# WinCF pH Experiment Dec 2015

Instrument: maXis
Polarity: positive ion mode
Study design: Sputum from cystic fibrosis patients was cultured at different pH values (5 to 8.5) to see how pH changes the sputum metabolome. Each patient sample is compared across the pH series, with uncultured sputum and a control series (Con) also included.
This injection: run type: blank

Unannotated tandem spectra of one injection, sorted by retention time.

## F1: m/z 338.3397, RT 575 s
100.1139	100
109.1004	78
135.1155	74
149.1328	70
170.1568	89
196.2070	61
221.1228	56
270.2850	56
284.2963	59
338.3354	90

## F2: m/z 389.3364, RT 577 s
121.0327	16
121.1005	10
133.0844	10
138.0559	11
149.0231	100
150.0260	16
150.0616	13
167.0415	14
184.0699	10
279.1946	12

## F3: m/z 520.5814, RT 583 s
111.1148	18
140.1306	20
267.1470	16
270.3124	23
277.0827	20
307.2321	23
473.3938	16
506.5614	22
518.5609	16
520.5802	100

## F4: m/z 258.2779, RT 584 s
147.0669	24
150.0617	5
161.0685	6
162.0691	6
172.0772	6
175.0616	100
176.0680	20
188.0698	27
189.0731	7
218.1387	7

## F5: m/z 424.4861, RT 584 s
123.1126	9
133.1349	10
137.0976	8
149.0795	9
184.0753	14
184.1320	9
214.2496	9
239.1136	8
352.3537	8
424.4853	100

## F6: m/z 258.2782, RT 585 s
111.1150	5
119.0726	4
123.0665	5
146.0588	8
147.0669	8
175.0614	100
176.0693	12
186.0531	4
188.0693	19
216.1002	4

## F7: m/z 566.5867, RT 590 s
282.3118	36
283.2817	25
286.3091	33
301.2887	20
335.2227	17
510.5490	24
520.5793	100
521.5843	54
548.5701	39
564.5151	21

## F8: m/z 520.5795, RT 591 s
153.0595	9
166.0948	9
169.0877	8
191.1820	8
227.1465	8
282.3090	11
289.1065	10
364.1756	9
518.4243	10
520.5776	100

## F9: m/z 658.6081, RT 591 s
125.0724	17
142.0954	16
173.0501	15
198.0621	15
264.2729	18
286.3100	16
337.2241	14
347.1044	14
655.6943	15
658.6105	100

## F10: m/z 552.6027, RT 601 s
254.2843	29
268.2973	39
282.3122	63
286.3046	34
296.3274	38
492.5494	31
493.5480	27
497.2772	100
550.6257	37
552.6042	49

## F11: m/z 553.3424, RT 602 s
254.2829	21
268.2983	13
282.3139	27
283.3196	16
441.2141	14
492.5471	32
497.2789	100
498.2849	30
550.6165	14
551.6240	23

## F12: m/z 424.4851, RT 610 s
113.0973	13
123.0396	13
125.0966	12
134.0744	12
149.0234	13
161.0278	14
191.0854	12
322.1796	13
361.3088	12
424.4840	100
